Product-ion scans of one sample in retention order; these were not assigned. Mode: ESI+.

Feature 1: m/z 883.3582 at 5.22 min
idx | MZ | rel_int
:--- | :--- | :---
1 | 83.050 | 3
2 | 111.044 | 8
3 | 155.070 | 49
4 | 173.081 | 16
5 | 217.107 | 16
6 | 219.076 | 19
7 | 261.133 | 4
8 | 389.180 | 6
9 | 433.206 | 6
10 | 883.357 | 100

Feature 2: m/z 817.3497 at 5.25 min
idx | MZ | rel_int
:--- | :--- | :---
1 | 111.044 | 20
2 | 149.071 | 28
3 | 155.070 | 100
4 | 173.081 | 31
5 | 193.097 | 35
6 | 217.107 | 29
7 | 219.076 | 50
8 | 259.107 | 20
9 | 365.170 | 12
10 | 389.180 | 11

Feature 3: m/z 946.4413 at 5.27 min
idx | MZ | rel_int
:--- | :--- | :---
1 | 111.044 | 19
2 | 155.070 | 100
3 | 156.074 | 10
4 | 173.081 | 29
5 | 217.107 | 35
6 | 219.076 | 40
7 | 259.108 | 8
8 | 261.134 | 9
9 | 433.207 | 19
10 | 649.305 | 8

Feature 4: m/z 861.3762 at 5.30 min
idx | MZ | rel_int
:--- | :--- | :---
1 | 111.044 | 26
2 | 149.071 | 42
3 | 155.070 | 100
4 | 173.081 | 32
5 | 193.097 | 30
6 | 217.107 | 45
7 | 219.076 | 46
8 | 259.108 | 40
9 | 365.171 | 27
10 | 433.207 | 21

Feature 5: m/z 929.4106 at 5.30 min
idx | MZ | rel_int
:--- | :--- | :---
1 | 83.050 | 8
2 | 89.060 | 6
3 | 111.044 | 19
4 | 155.070 | 100
5 | 156.074 | 8
6 | 173.081 | 32
7 | 217.107 | 34
8 | 219.076 | 31
9 | 261.133 | 8
10 | 433.207 | 13

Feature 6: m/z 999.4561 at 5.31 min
idx | MZ | rel_int
:--- | :--- | :---
1 | 111.044 | 43
2 | 129.055 | 16
3 | 149.071 | 15
4 | 155.070 | 100
5 | 173.081 | 43
6 | 193.097 | 26
7 | 217.107 | 34
8 | 259.107 | 43
9 | 365.170 | 20
10 | 401.180 | 27

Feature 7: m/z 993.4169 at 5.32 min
idx | MZ | rel_int
:--- | :--- | :---
1 | 107.071 | 15
2 | 111.044 | 17
3 | 155.070 | 65
4 | 173.081 | 27
5 | 217.107 | 47
6 | 219.076 | 100
7 | 261.133 | 12
8 | 281.113 | 24
9 | 325.139 | 12
10 | 433.206 | 13

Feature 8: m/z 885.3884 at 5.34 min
idx | MZ | rel_int
:--- | :--- | :---
1 | 83.050 | 7
2 | 111.044 | 18
3 | 155.070 | 100
4 | 156.074 | 8
5 | 173.081 | 36
6 | 217.107 | 32
7 | 219.076 | 46
8 | 261.133 | 9
9 | 389.180 | 11
10 | 433.207 | 9

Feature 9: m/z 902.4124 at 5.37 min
idx | MZ | rel_int
:--- | :--- | :---
1 | 111.044 | 16
2 | 155.070 | 100
3 | 156.074 | 9
4 | 173.081 | 36
5 | 217.107 | 38
6 | 219.076 | 50
7 | 261.133 | 11
8 | 281.113 | 7
9 | 389.180 | 13
10 | 433.207 | 13

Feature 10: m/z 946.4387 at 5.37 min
idx | MZ | rel_int
:--- | :--- | :---
1 | 111.044 | 20
2 | 155.070 | 100
3 | 156.074 | 8
4 | 173.081 | 29
5 | 217.107 | 40
6 | 219.076 | 50
7 | 261.133 | 9
8 | 281.113 | 8
9 | 433.206 | 20
10 | 649.306 | 8

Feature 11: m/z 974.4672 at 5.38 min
idx | MZ | rel_int
:--- | :--- | :---
1 | 111.044 | 17
2 | 155.070 | 100
3 | 156.074 | 8
4 | 173.081 | 32
5 | 217.107 | 39
6 | 219.076 | 42
7 | 261.133 | 12
8 | 281.113 | 8
9 | 433.207 | 19
10 | 649.307 | 9

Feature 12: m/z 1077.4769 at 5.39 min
idx | MZ | rel_int
:--- | :--- | :---
1 | 111.044 | 23
2 | 149.071 | 30
3 | 155.070 | 100
4 | 173.081 | 27
5 | 193.097 | 23
6 | 213.102 | 10
7 | 217.107 | 30
8 | 219.076 | 34
9 | 259.107 | 29
10 | 365.170 | 15

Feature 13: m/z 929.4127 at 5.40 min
idx | MZ | rel_int
:--- | :--- | :---
1 | 111.044 | 21
2 | 155.070 | 100
3 | 156.074 | 9
4 | 173.081 | 28
5 | 217.107 | 36
6 | 219.076 | 46
7 | 261.133 | 8
8 | 281.113 | 7
9 | 325.139 | 6
10 | 433.207 | 16

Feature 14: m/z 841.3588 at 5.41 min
idx | MZ | rel_int
:--- | :--- | :---
1 | 111.044 | 19
2 | 129.055 | 6
3 | 155.070 | 100
4 | 156.074 | 10
5 | 173.081 | 45
6 | 217.107 | 33
7 | 219.076 | 38
8 | 261.133 | 7
9 | 389.181 | 15
10 | 433.207 | 8

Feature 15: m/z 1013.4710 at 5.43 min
idx | MZ | rel_int
:--- | :--- | :---
1 | 83.050 | 8
2 | 111.044 | 21
3 | 149.071 | 7
4 | 155.070 | 100
5 | 173.081 | 25
6 | 193.097 | 11
7 | 217.107 | 20
8 | 231.113 | 11
9 | 259.108 | 31
10 | 303.134 | 10

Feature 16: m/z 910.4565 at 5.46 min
idx | MZ | rel_int
:--- | :--- | :---
1 | 83.050 | 7
2 | 111.044 | 17
3 | 127.076 | 5
4 | 155.070 | 100
5 | 156.074 | 10
6 | 173.081 | 23
7 | 217.107 | 22
8 | 389.180 | 5
9 | 433.207 | 7
10 | 865.405 | 11

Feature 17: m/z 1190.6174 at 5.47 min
idx | MZ | rel_int
:--- | :--- | :---
1 | 83.050 | 7
2 | 89.060 | 12
3 | 111.044 | 17
4 | 129.055 | 6
5 | 137.060 | 6
6 | 155.070 | 100
7 | 156.074 | 8
8 | 173.081 | 33
9 | 217.107 | 23
10 | 261.133 | 7

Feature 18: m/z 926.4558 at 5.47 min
idx | MZ | rel_int
:--- | :--- | :---
1 | 83.050 | 6
2 | 111.044 | 15
3 | 127.076 | 4
4 | 155.070 | 100
5 | 156.074 | 9
6 | 173.081 | 25
7 | 217.107 | 21
8 | 261.133 | 5
9 | 433.207 | 5
10 | 909.432 | 5

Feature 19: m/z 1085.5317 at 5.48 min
idx | MZ | rel_int
:--- | :--- | :---
1 | 83.050 | 8
2 | 89.060 | 8
3 | 111.044 | 18
4 | 155.070 | 100
5 | 156.074 | 8
6 | 173.081 | 30
7 | 217.107 | 24
8 | 261.133 | 6
9 | 389.180 | 6
10 | 433.207 | 6

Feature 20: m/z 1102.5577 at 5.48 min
idx | MZ | rel_int
:--- | :--- | :---
1 | 83.050 | 7
2 | 89.060 | 8
3 | 111.044 | 17
4 | 137.060 | 5
5 | 155.070 | 100
6 | 156.074 | 8
7 | 173.081 | 30
8 | 217.107 | 22
9 | 261.133 | 7
10 | 389.180 | 5

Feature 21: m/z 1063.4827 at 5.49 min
idx | MZ | rel_int
:--- | :--- | :---
1 | 116.144 | 2
2 | 200.237 | 100
3 | 201.241 | 4
4 | 1063.492 | 22

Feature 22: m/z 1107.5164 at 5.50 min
idx | MZ | rel_int
:--- | :--- | :---
1 | 111.045 | 1
2 | 149.073 | 1
3 | 155.070 | 10
4 | 156.075 | 1
5 | 173.083 | 4
6 | 200.240 | 7
7 | 217.110 | 3
8 | 242.284 | 7
9 | 243.290 | 2
10 | 1107.519 | 100

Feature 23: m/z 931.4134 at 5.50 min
idx | MZ | rel_int
:--- | :--- | :---
1 | 83.050 | 2
2 | 89.061 | 2
3 | 111.046 | 4
4 | 155.070 | 21
5 | 156.076 | 3
6 | 173.081 | 8
7 | 217.107 | 5
8 | 218.113 | 2
9 | 219.076 | 5
10 | 931.414 | 100

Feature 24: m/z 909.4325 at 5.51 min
idx | MZ | rel_int
:--- | :--- | :---
1 | 83.050 | 7
2 | 111.044 | 16
3 | 127.076 | 5
4 | 155.070 | 100
5 | 156.074 | 8
6 | 173.081 | 24
7 | 217.107 | 21
8 | 261.133 | 5
9 | 389.180 | 4
10 | 433.207 | 5

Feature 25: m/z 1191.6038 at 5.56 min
idx | MZ | rel_int
:--- | :--- | :---
1 | 111.044 | 14
2 | 123.081 | 25
3 | 149.071 | 12
4 | 155.070 | 100
5 | 173.081 | 22
6 | 217.107 | 24
7 | 271.144 | 14
8 | 433.207 | 7
9 | 865.405 | 16
10 | 866.409 | 8

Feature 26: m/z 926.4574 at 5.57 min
idx | MZ | rel_int
:--- | :--- | :---
1 | 83.050 | 6
2 | 111.044 | 18
3 | 155.070 | 100
4 | 156.074 | 7
5 | 173.081 | 28
6 | 217.107 | 25
7 | 261.133 | 5
8 | 389.180 | 6
9 | 433.207 | 7
10 | 909.432 | 7

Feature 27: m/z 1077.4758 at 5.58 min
idx | MZ | rel_int
:--- | :--- | :---
1 | 111.044 | 22
2 | 149.071 | 30
3 | 155.070 | 100
4 | 173.081 | 25
5 | 193.097 | 24
6 | 217.107 | 30
7 | 219.076 | 35
8 | 259.108 | 32
9 | 365.170 | 18
10 | 433.206 | 8

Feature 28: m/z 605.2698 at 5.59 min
idx | MZ | rel_int
:--- | :--- | :---
1 | 83.050 | 9
2 | 111.044 | 22
3 | 129.055 | 7
4 | 155.070 | 100
5 | 156.074 | 9
6 | 173.081 | 38
7 | 208.102 | 6
8 | 217.107 | 42
9 | 219.076 | 17
10 | 261.133 | 5

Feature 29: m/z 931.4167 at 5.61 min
idx | MZ | rel_int
:--- | :--- | :---
1 | 111.044 | 7
2 | 149.073 | 4
3 | 155.070 | 37
4 | 156.076 | 7
5 | 173.081 | 11
6 | 217.107 | 12
7 | 219.077 | 7
8 | 270.321 | 3
9 | 433.215 | 3
10 | 931.414 | 100

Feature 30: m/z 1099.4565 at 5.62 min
idx | MZ | rel_int
:--- | :--- | :---
1 | 83.050 | 6
2 | 111.044 | 17
3 | 155.070 | 100
4 | 173.081 | 29
5 | 217.107 | 30
6 | 219.077 | 34
7 | 261.134 | 7
8 | 389.180 | 8
9 | 433.206 | 13
10 | 1099.457 | 89

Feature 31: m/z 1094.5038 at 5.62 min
idx | MZ | rel_int
:--- | :--- | :---
1 | 111.044 | 21
2 | 149.071 | 32
3 | 155.070 | 100
4 | 173.081 | 26
5 | 193.097 | 26
6 | 217.107 | 31
7 | 219.076 | 36
8 | 259.108 | 34
9 | 365.171 | 19
10 | 433.207 | 10

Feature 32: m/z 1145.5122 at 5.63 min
idx | MZ | rel_int
:--- | :--- | :---
1 | 83.050 | 8
2 | 111.044 | 18
3 | 155.070 | 100
4 | 156.074 | 8
5 | 173.081 | 25
6 | 217.107 | 28
7 | 219.076 | 35
8 | 261.133 | 6
9 | 389.180 | 5
10 | 433.207 | 10

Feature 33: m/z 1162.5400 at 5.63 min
idx | MZ | rel_int
:--- | :--- | :---
1 | 83.050 | 6
2 | 111.044 | 18
3 | 155.070 | 100
4 | 156.074 | 8
5 | 173.081 | 27
6 | 217.107 | 31
7 | 219.076 | 35
8 | 261.133 | 7
9 | 389.181 | 5
10 | 433.207 | 13

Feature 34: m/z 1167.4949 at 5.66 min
idx | MZ | rel_int
:--- | :--- | :---
1 | 111.045 | 4
2 | 149.073 | 2
3 | 151.036 | 3
4 | 155.072 | 19
5 | 156.075 | 6
6 | 173.083 | 8
7 | 217.110 | 6
8 | 219.080 | 2
9 | 251.083 | 3
10 | 1167.494 | 100

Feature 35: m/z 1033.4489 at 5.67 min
idx | MZ | rel_int
:--- | :--- | :---
1 | 111.044 | 18
2 | 149.071 | 25
3 | 155.070 | 100
4 | 156.074 | 8
5 | 173.081 | 29
6 | 193.097 | 30
7 | 217.107 | 28
8 | 219.076 | 37
9 | 259.108 | 22
10 | 365.170 | 11

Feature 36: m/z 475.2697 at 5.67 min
idx | MZ | rel_int
:--- | :--- | :---
1 | 111.044 | 7
2 | 123.081 | 64
3 | 123.092 | 100
4 | 124.095 | 8
5 | 149.071 | 15
6 | 155.070 | 39
7 | 193.061 | 9
8 | 297.123 | 27
9 | 397.212 | 7
10 | 415.196 | 12

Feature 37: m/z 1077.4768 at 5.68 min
idx | MZ | rel_int
:--- | :--- | :---
1 | 111.044 | 23
2 | 149.071 | 31
3 | 155.070 | 100
4 | 173.081 | 29
5 | 193.097 | 25
6 | 217.107 | 32
7 | 219.076 | 35
8 | 259.108 | 35
9 | 365.170 | 17
10 | 433.206 | 10

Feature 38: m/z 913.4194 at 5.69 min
idx | MZ | rel_int
:--- | :--- | :---
1 | 111.044 | 26
2 | 129.055 | 11
3 | 155.070 | 100
4 | 173.081 | 50
5 | 217.107 | 43
6 | 219.076 | 48
7 | 261.133 | 8
8 | 389.180 | 8
9 | 417.212 | 8
10 | 433.207 | 9

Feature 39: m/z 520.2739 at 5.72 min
idx | MZ | rel_int
:--- | :--- | :---
1 | 83.050 | 7
2 | 111.044 | 12
3 | 155.070 | 100
4 | 156.074 | 10
5 | 173.081 | 14
6 | 184.073 | 68
7 | 217.107 | 12
8 | 337.273 | 8
9 | 433.207 | 7
10 | 459.222 | 20

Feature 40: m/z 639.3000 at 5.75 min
idx | MZ | rel_int
:--- | :--- | :---
1 | 89.060 | 6
2 | 103.076 | 5
3 | 111.044 | 15
4 | 129.055 | 5
5 | 155.070 | 45
6 | 173.081 | 19
7 | 208.102 | 8
8 | 217.107 | 14
9 | 270.315 | 5
10 | 639.298 | 100

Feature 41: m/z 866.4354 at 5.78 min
idx | MZ | rel_int
:--- | :--- | :---
1 | 83.050 | 8
2 | 111.044 | 23
3 | 129.055 | 7
4 | 155.070 | 100
5 | 156.074 | 10
6 | 173.081 | 39
7 | 217.107 | 26
8 | 389.180 | 7
9 | 849.411 | 9
10 | 850.414 | 5

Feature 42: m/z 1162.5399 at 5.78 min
idx | MZ | rel_int
:--- | :--- | :---
1 | 83.050 | 6
2 | 111.044 | 18
3 | 155.070 | 100
4 | 156.074 | 8
5 | 173.081 | 27
6 | 217.107 | 31
7 | 219.076 | 39
8 | 261.133 | 7
9 | 433.207 | 12
10 | 649.306 | 6

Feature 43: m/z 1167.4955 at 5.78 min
idx | MZ | rel_int
:--- | :--- | :---
1 | 111.046 | 3
2 | 155.070 | 11
3 | 156.076 | 3
4 | 173.081 | 4
5 | 217.111 | 3
6 | 219.077 | 4
7 | 593.247 | 2
8 | 594.747 | 2
9 | 1123.525 | 2
10 | 1167.494 | 100

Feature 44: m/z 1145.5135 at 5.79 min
idx | MZ | rel_int
:--- | :--- | :---
1 | 83.050 | 7
2 | 111.044 | 19
3 | 155.070 | 100
4 | 156.074 | 8
5 | 173.081 | 25
6 | 217.107 | 30
7 | 219.076 | 37
8 | 261.133 | 7
9 | 325.139 | 5
10 | 433.207 | 11

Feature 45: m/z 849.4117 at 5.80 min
idx | MZ | rel_int
:--- | :--- | :---
1 | 83.050 | 8
2 | 101.060 | 5
3 | 111.044 | 25
4 | 127.075 | 5
5 | 129.055 | 8
6 | 155.070 | 100
7 | 156.074 | 8
8 | 173.081 | 43
9 | 217.107 | 26
10 | 389.180 | 9

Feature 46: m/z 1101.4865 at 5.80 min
idx | MZ | rel_int
:--- | :--- | :---
1 | 83.050 | 7
2 | 111.044 | 18
3 | 155.070 | 100
4 | 156.074 | 8
5 | 173.081 | 30
6 | 217.107 | 28
7 | 219.076 | 37
8 | 261.133 | 7
9 | 389.180 | 8
10 | 433.207 | 8

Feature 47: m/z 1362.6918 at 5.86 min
idx | MZ | rel_int
:--- | :--- | :---
1 | 83.050 | 7
2 | 89.060 | 7
3 | 111.044 | 17
4 | 129.055 | 5
5 | 137.060 | 6
6 | 155.070 | 100
7 | 156.074 | 7
8 | 173.081 | 28
9 | 217.107 | 20
10 | 261.133 | 6

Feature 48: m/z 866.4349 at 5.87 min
idx | MZ | rel_int
:--- | :--- | :---
1 | 83.050 | 7
2 | 111.044 | 21
3 | 129.055 | 6
4 | 155.070 | 100
5 | 156.074 | 11
6 | 173.081 | 35
7 | 217.107 | 27
8 | 389.180 | 8
9 | 433.207 | 6
10 | 849.411 | 10

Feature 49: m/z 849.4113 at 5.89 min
idx | MZ | rel_int
:--- | :--- | :---
1 | 83.050 | 9
2 | 101.060 | 5
3 | 111.044 | 25
4 | 129.055 | 10
5 | 155.070 | 100
6 | 156.074 | 9
7 | 173.081 | 45
8 | 217.107 | 26
9 | 389.180 | 8
10 | 433.207 | 5

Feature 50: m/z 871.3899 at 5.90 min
idx | MZ | rel_int
:--- | :--- | :---
1 | 89.060 | 4
2 | 103.076 | 9
3 | 111.044 | 7
4 | 149.071 | 5
5 | 155.070 | 33
6 | 173.081 | 9
7 | 193.097 | 4
8 | 217.107 | 9
9 | 433.215 | 3
10 | 871.392 | 100

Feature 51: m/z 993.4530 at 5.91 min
idx | MZ | rel_int
:--- | :--- | :---
1 | 83.050 | 8
2 | 111.044 | 18
3 | 127.075 | 5
4 | 129.055 | 5
5 | 155.070 | 100
6 | 156.074 | 8
7 | 173.081 | 40
8 | 217.107 | 26
9 | 389.180 | 9
10 | 433.207 | 4

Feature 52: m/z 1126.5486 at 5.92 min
idx | MZ | rel_int
:--- | :--- | :---
1 | 83.050 | 7
2 | 111.044 | 16
3 | 127.075 | 5
4 | 129.055 | 5
5 | 155.070 | 100
6 | 156.074 | 10
7 | 173.081 | 22
8 | 217.107 | 20
9 | 389.180 | 4
10 | 433.207 | 4

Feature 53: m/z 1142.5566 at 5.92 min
idx | MZ | rel_int
:--- | :--- | :---
1 | 83.050 | 7
2 | 111.044 | 16
3 | 127.075 | 4
4 | 129.055 | 5
5 | 155.070 | 100
6 | 156.074 | 8
7 | 173.081 | 24
8 | 217.107 | 20
9 | 261.133 | 4
10 | 433.206 | 5

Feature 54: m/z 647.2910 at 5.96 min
idx | MZ | rel_int
:--- | :--- | :---
1 | 83.050 | 7
2 | 103.076 | 10
3 | 111.044 | 17
4 | 127.075 | 5
5 | 129.055 | 5
6 | 155.070 | 100
7 | 156.074 | 11
8 | 173.081 | 26
9 | 217.107 | 29
10 | 218.110 | 4

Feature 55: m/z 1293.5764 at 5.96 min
idx | MZ | rel_int
:--- | :--- | :---
1 | 111.044 | 23
2 | 149.071 | 27
3 | 155.070 | 100
4 | 173.081 | 26
5 | 193.097 | 23
6 | 217.107 | 29
7 | 219.076 | 30
8 | 259.108 | 31
9 | 365.170 | 15
10 | 433.207 | 8

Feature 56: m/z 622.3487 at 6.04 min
idx | MZ | rel_int
:--- | :--- | :---
1 | 89.060 | 10
2 | 103.076 | 100
3 | 111.044 | 16
4 | 147.102 | 25
5 | 155.070 | 67
6 | 173.081 | 27
7 | 195.050 | 26
8 | 217.107 | 27
9 | 237.079 | 9
10 | 605.281 | 12

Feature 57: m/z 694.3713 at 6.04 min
idx | MZ | rel_int
:--- | :--- | :---
1 | 99.045 | 34
2 | 101.060 | 23
3 | 103.076 | 12
4 | 111.044 | 25
5 | 129.091 | 36
6 | 155.070 | 100
7 | 156.074 | 10
8 | 173.081 | 32
9 | 217.107 | 43
10 | 433.206 | 11

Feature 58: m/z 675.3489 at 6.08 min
idx | MZ | rel_int
:--- | :--- | :---
1 | 103.076 | 16
2 | 111.044 | 24
3 | 123.081 | 100
4 | 155.070 | 74
5 | 173.081 | 34
6 | 193.061 | 17
7 | 217.107 | 43
8 | 219.076 | 23
9 | 297.123 | 47
10 | 397.212 | 32

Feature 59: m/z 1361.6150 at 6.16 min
idx | MZ | rel_int
:--- | :--- | :---
1 | 83.050 | 7
2 | 111.044 | 17
3 | 127.075 | 5
4 | 155.070 | 100
5 | 156.074 | 6
6 | 173.081 | 23
7 | 217.107 | 26
8 | 219.076 | 34
9 | 261.133 | 5
10 | 433.207 | 8

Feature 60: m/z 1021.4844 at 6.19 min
idx | MZ | rel_int
:--- | :--- | :---
1 | 83.050 | 9
2 | 101.060 | 5
3 | 111.044 | 25
4 | 127.076 | 5
5 | 129.055 | 10
6 | 155.070 | 100
7 | 156.074 | 8
8 | 173.081 | 45
9 | 217.107 | 27
10 | 389.181 | 8

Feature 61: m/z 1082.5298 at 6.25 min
idx | MZ | rel_int
:--- | :--- | :---
1 | 83.050 | 7
2 | 101.060 | 4
3 | 111.044 | 19
4 | 129.055 | 7
5 | 155.070 | 100
6 | 156.074 | 10
7 | 173.081 | 31
8 | 217.107 | 23
9 | 389.180 | 6
10 | 433.207 | 5

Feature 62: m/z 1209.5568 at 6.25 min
idx | MZ | rel_int
:--- | :--- | :---
1 | 83.050 | 8
2 | 111.044 | 17
3 | 127.075 | 5
4 | 129.055 | 5
5 | 155.070 | 100
6 | 156.074 | 7
7 | 173.081 | 34
8 | 217.107 | 23
9 | 389.180 | 8
10 | 433.207 | 4

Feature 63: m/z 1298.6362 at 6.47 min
idx | MZ | rel_int
:--- | :--- | :---
1 | 83.050 | 8
2 | 111.044 | 22
3 | 127.075 | 5
4 | 129.055 | 8
5 | 155.070 | 100
6 | 156.074 | 8
7 | 173.081 | 31
8 | 217.107 | 22
9 | 389.181 | 5
10 | 433.207 | 4

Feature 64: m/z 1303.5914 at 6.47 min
idx | MZ | rel_int
:--- | :--- | :---
1 | 83.050 | 2
2 | 111.045 | 8
3 | 155.070 | 44
4 | 156.075 | 10
5 | 173.081 | 13
6 | 174.085 | 3
7 | 186.889 | 2
8 | 217.109 | 10
9 | 325.002 | 2
10 | 1303.594 | 100

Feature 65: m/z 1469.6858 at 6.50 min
idx | MZ | rel_int
:--- | :--- | :---
1 | 83.050 | 8
2 | 111.044 | 17
3 | 127.075 | 5
4 | 129.055 | 5
5 | 155.070 | 100
6 | 156.073 | 6
7 | 173.081 | 23
8 | 217.107 | 20
9 | 389.180 | 4
10 | 433.207 | 4

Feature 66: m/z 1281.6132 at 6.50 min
idx | MZ | rel_int
:--- | :--- | :---
1 | 83.050 | 8
2 | 101.060 | 4
3 | 111.044 | 21
4 | 127.075 | 5
5 | 129.055 | 8
6 | 155.070 | 100
7 | 156.074 | 7
8 | 173.081 | 31
9 | 217.107 | 23
10 | 389.181 | 5

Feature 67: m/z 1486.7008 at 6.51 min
idx | MZ | rel_int
:--- | :--- | :---
1 | 83.050 | 7
2 | 111.044 | 17
3 | 127.075 | 5
4 | 129.055 | 4
5 | 155.070 | 100
6 | 156.074 | 6
7 | 173.081 | 24
8 | 217.107 | 19
9 | 389.180 | 4
10 | 433.207 | 3

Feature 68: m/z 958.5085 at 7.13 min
idx | MZ | rel_int
:--- | :--- | :---
1 | 103.076 | 82
2 | 111.044 | 13
3 | 147.102 | 18
4 | 155.070 | 54
5 | 173.081 | 16
6 | 217.107 | 14
7 | 283.030 | 23
8 | 285.009 | 28
9 | 297.046 | 100
10 | 298.047 | 28

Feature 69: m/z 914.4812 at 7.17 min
idx | MZ | rel_int
:--- | :--- | :---
1 | 103.076 | 79
2 | 111.044 | 15
3 | 147.102 | 15
4 | 155.070 | 58
5 | 173.081 | 14
6 | 217.107 | 11
7 | 283.030 | 21
8 | 285.009 | 23
9 | 297.046 | 100
10 | 298.046 | 26

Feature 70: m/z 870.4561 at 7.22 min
idx | MZ | rel_int
:--- | :--- | :---
1 | 103.076 | 77
2 | 111.044 | 12
3 | 147.102 | 16
4 | 155.070 | 50
5 | 173.081 | 12
6 | 217.107 | 13
7 | 283.030 | 20
8 | 285.009 | 19
9 | 297.046 | 100
10 | 298.046 | 29

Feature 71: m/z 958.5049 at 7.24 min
idx | MZ | rel_int
:--- | :--- | :---
1 | 103.076 | 90
2 | 111.044 | 15
3 | 147.102 | 19
4 | 155.070 | 64
5 | 173.081 | 16
6 | 217.107 | 14
7 | 283.030 | 23
8 | 285.009 | 26
9 | 297.046 | 100
10 | 298.046 | 27

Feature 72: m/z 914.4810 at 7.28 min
idx | MZ | rel_int
:--- | :--- | :---
1 | 89.060 | 11
2 | 103.076 | 87
3 | 111.044 | 10
4 | 147.101 | 16
5 | 155.070 | 39
6 | 173.081 | 12
7 | 283.030 | 22
8 | 285.009 | 22
9 | 297.046 | 100
10 | 298.046 | 29

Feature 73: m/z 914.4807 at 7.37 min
idx | MZ | rel_int
:--- | :--- | :---
1 | 89.060 | 14
2 | 103.076 | 99
3 | 111.044 | 12
4 | 147.102 | 21
5 | 155.070 | 50
6 | 217.107 | 13
7 | 283.030 | 20
8 | 285.009 | 20
9 | 297.046 | 100
10 | 298.047 | 28

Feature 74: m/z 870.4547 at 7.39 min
idx | MZ | rel_int
:--- | :--- | :---
1 | 103.076 | 90
2 | 111.044 | 23
3 | 147.102 | 18
4 | 155.070 | 100
5 | 173.081 | 23
6 | 217.107 | 22
7 | 283.030 | 19
8 | 285.009 | 19
9 | 297.046 | 99
10 | 298.047 | 28

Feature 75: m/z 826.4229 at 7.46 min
idx | MZ | rel_int
:--- | :--- | :---
1 | 89.060 | 15
2 | 103.076 | 100
3 | 111.044 | 9
4 | 147.102 | 21
5 | 155.070 | 32
6 | 173.081 | 11
7 | 283.030 | 17
8 | 285.009 | 17
9 | 297.046 | 97
10 | 298.046 | 28

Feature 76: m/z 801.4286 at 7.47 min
idx | MZ | rel_int
:--- | :--- | :---
1 | 87.044 | 2
2 | 103.076 | 20
3 | 111.044 | 3
4 | 133.086 | 3
5 | 147.102 | 4
6 | 155.070 | 12
7 | 173.081 | 4
8 | 217.107 | 4
9 | 281.247 | 2
10 | 801.427 | 100

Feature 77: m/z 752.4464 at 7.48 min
idx | MZ | rel_int
:--- | :--- | :---
1 | 89.060 | 12
2 | 103.076 | 100
3 | 104.079 | 5
4 | 133.086 | 7
5 | 147.047 | 10
6 | 147.101 | 26
7 | 221.084 | 7
8 | 239.095 | 32
9 | 240.096 | 7
10 | 752.446 | 6

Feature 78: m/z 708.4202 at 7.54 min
idx | MZ | rel_int
:--- | :--- | :---
1 | 89.060 | 10
2 | 103.076 | 100
3 | 133.086 | 5
4 | 147.047 | 12
5 | 147.101 | 26
6 | 207.086 | 6
7 | 221.084 | 6
8 | 239.095 | 27
9 | 240.095 | 7
10 | 708.419 | 7

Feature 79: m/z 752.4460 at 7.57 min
idx | MZ | rel_int
:--- | :--- | :---
1 | 89.060 | 12
2 | 103.076 | 100
3 | 133.086 | 8
4 | 147.047 | 10
5 | 147.102 | 29
6 | 207.087 | 5
7 | 221.084 | 7
8 | 239.095 | 29
9 | 240.095 | 7
10 | 752.445 | 7

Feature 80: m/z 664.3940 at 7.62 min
idx | MZ | rel_int
:--- | :--- | :---
1 | 89.060 | 7
2 | 103.076 | 100
3 | 147.047 | 13
4 | 147.101 | 24
5 | 207.087 | 7
6 | 221.084 | 6
7 | 239.095 | 27
8 | 240.096 | 6
9 | 251.113 | 6
10 | 664.393 | 6

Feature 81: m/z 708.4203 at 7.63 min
idx | MZ | rel_int
:--- | :--- | :---
1 | 89.060 | 9
2 | 103.076 | 100
3 | 104.079 | 5
4 | 133.086 | 5
5 | 147.047 | 12
6 | 147.101 | 25
7 | 221.084 | 5
8 | 239.095 | 28
9 | 240.095 | 6
10 | 708.420 | 7

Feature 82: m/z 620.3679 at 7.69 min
idx | MZ | rel_int
:--- | :--- | :---
1 | 89.060 | 7
2 | 103.076 | 100
3 | 147.047 | 12
4 | 147.102 | 27
5 | 181.071 | 6
6 | 207.087 | 10
7 | 239.095 | 25
8 | 240.095 | 5
9 | 251.113 | 9
10 | 620.367 | 7

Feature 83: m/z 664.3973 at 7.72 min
idx | MZ | rel_int
:--- | :--- | :---
1 | 89.060 | 13
2 | 103.076 | 100
3 | 133.086 | 7
4 | 147.047 | 11
5 | 147.101 | 23
6 | 239.095 | 29
7 | 240.095 | 7
8 | 299.061 | 27
9 | 300.062 | 24
10 | 301.059 | 16

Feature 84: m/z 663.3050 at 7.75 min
idx | MZ | rel_int
:--- | :--- | :---
1 | 89.060 | 15
2 | 103.076 | 78
3 | 133.086 | 8
4 | 147.047 | 8
5 | 147.101 | 20
6 | 239.095 | 32
7 | 281.050 | 7
8 | 299.061 | 100
9 | 300.062 | 30
10 | 301.059 | 11

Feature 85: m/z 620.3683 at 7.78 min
idx | MZ | rel_int
:--- | :--- | :---
1 | 89.060 | 12
2 | 103.076 | 100
3 | 147.047 | 11
4 | 147.102 | 25
5 | 207.087 | 8
6 | 239.095 | 29
7 | 251.113 | 8
8 | 299.061 | 26
9 | 300.062 | 21
10 | 301.059 | 16

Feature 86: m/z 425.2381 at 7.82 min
idx | MZ | rel_int
:--- | :--- | :---
1 | 89.060 | 4
2 | 103.076 | 100
3 | 104.079 | 6
4 | 147.102 | 13
5 | 163.060 | 8
6 | 167.055 | 9
7 | 169.035 | 3
8 | 181.071 | 24
9 | 207.087 | 13
10 | 225.046 | 4

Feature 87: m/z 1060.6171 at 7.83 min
idx | MZ | rel_int
:--- | :--- | :---
1 | 89.060 | 4
2 | 103.076 | 100
3 | 104.079 | 5
4 | 147.047 | 7
5 | 147.102 | 25
6 | 155.070 | 6
7 | 181.071 | 7
8 | 207.087 | 8
9 | 225.043 | 10
10 | 251.113 | 5

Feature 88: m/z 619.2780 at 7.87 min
idx | MZ | rel_int
:--- | :--- | :---
1 | 89.060 | 17
2 | 103.076 | 72
3 | 133.086 | 9
4 | 147.047 | 9
5 | 147.102 | 17
6 | 239.095 | 30
7 | 283.029 | 7
8 | 299.061 | 100
9 | 300.062 | 31
10 | 301.059 | 10

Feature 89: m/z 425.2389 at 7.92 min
idx | MZ | rel_int
:--- | :--- | :---
1 | 87.045 | 4
2 | 89.060 | 4
3 | 103.076 | 100
4 | 104.079 | 6
5 | 147.102 | 15
6 | 163.061 | 8
7 | 167.055 | 7
8 | 181.071 | 26
9 | 207.086 | 12
10 | 225.043 | 7

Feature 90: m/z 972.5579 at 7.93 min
idx | MZ | rel_int
:--- | :--- | :---
1 | 89.060 | 3
2 | 103.076 | 100
3 | 104.079 | 5
4 | 147.047 | 6
5 | 147.102 | 24
6 | 155.070 | 5
7 | 181.071 | 8
8 | 207.087 | 10
9 | 225.043 | 9
10 | 251.113 | 6

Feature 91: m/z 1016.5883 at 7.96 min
idx | MZ | rel_int
:--- | :--- | :---
1 | 89.060 | 5
2 | 103.076 | 100
3 | 104.079 | 4
4 | 147.047 | 7
5 | 147.102 | 24
6 | 155.070 | 8
7 | 181.071 | 5
8 | 207.087 | 6
9 | 225.043 | 14
10 | 311.098 | 7

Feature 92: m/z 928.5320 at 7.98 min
idx | MZ | rel_int
:--- | :--- | :---
1 | 89.060 | 4
2 | 103.076 | 100
3 | 104.079 | 5
4 | 147.047 | 5
5 | 147.102 | 25
6 | 155.070 | 5
7 | 181.071 | 8
8 | 207.087 | 10
9 | 225.043 | 8
10 | 251.113 | 7

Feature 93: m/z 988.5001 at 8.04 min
idx | MZ | rel_int
:--- | :--- | :---
1 | 89.060 | 9
2 | 91.058 | 11
3 | 103.076 | 100
4 | 107.053 | 12
5 | 147.102 | 20
6 | 155.070 | 12
7 | 285.010 | 7
8 | 359.028 | 10
9 | 371.065 | 50
10 | 372.065 | 16

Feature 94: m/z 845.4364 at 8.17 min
idx | MZ | rel_int
:--- | :--- | :---
1 | 89.060 | 16
2 | 95.016 | 7
3 | 103.076 | 87
4 | 111.044 | 6
5 | 133.086 | 7
6 | 147.047 | 6
7 | 147.102 | 19
8 | 155.070 | 23
9 | 173.081 | 8
10 | 845.435 | 100

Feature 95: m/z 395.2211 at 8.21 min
idx | MZ | rel_int
:--- | :--- | :---
1 | 116.973 | 37
2 | 158.995 | 33
3 | 173.011 | 55
4 | 174.990 | 79
5 | 177.008 | 44
6 | 189.006 | 91
7 | 203.021 | 32
8 | 331.178 | 100
9 | 333.173 | 29
10 | 349.188 | 78

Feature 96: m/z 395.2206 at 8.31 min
idx | MZ | rel_int
:--- | :--- | :---
1 | 116.974 | 37
2 | 158.995 | 30
3 | 173.011 | 58
4 | 174.990 | 81
5 | 177.008 | 47
6 | 189.006 | 85
7 | 203.021 | 28
8 | 331.178 | 100
9 | 333.173 | 28
10 | 349.188 | 78

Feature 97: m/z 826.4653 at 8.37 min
idx | MZ | rel_int
:--- | :--- | :---
1 | 89.060 | 10
2 | 91.058 | 6
3 | 103.076 | 100
4 | 133.086 | 5
5 | 147.047 | 9
6 | 147.102 | 25
7 | 225.043 | 32
8 | 226.043 | 6
9 | 227.021 | 6
10 | 237.079 | 5

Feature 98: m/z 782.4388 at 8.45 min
idx | MZ | rel_int
:--- | :--- | :---
1 | 89.060 | 8
2 | 103.076 | 100
3 | 104.079 | 5
4 | 147.047 | 11
5 | 147.102 | 23
6 | 225.043 | 30
7 | 226.043 | 6
8 | 227.022 | 5
9 | 237.079 | 7
10 | 782.437 | 5

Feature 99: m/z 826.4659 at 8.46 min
idx | MZ | rel_int
:--- | :--- | :---
1 | 89.060 | 12
2 | 91.058 | 7
3 | 103.076 | 100
4 | 104.079 | 5
5 | 133.086 | 6
6 | 147.047 | 11
7 | 147.102 | 26
8 | 225.043 | 33
9 | 226.043 | 6
10 | 237.079 | 6

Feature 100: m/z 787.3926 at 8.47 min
idx | MZ | rel_int
:--- | :--- | :---
1 | 89.060 | 4
2 | 95.016 | 2
3 | 103.076 | 30
4 | 104.079 | 2
5 | 133.086 | 2
6 | 147.047 | 2
7 | 147.101 | 7
8 | 155.070 | 2
9 | 184.073 | 8
10 | 787.393 | 100

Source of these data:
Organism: Homo sapiens
Instrument: Q Exactive
Study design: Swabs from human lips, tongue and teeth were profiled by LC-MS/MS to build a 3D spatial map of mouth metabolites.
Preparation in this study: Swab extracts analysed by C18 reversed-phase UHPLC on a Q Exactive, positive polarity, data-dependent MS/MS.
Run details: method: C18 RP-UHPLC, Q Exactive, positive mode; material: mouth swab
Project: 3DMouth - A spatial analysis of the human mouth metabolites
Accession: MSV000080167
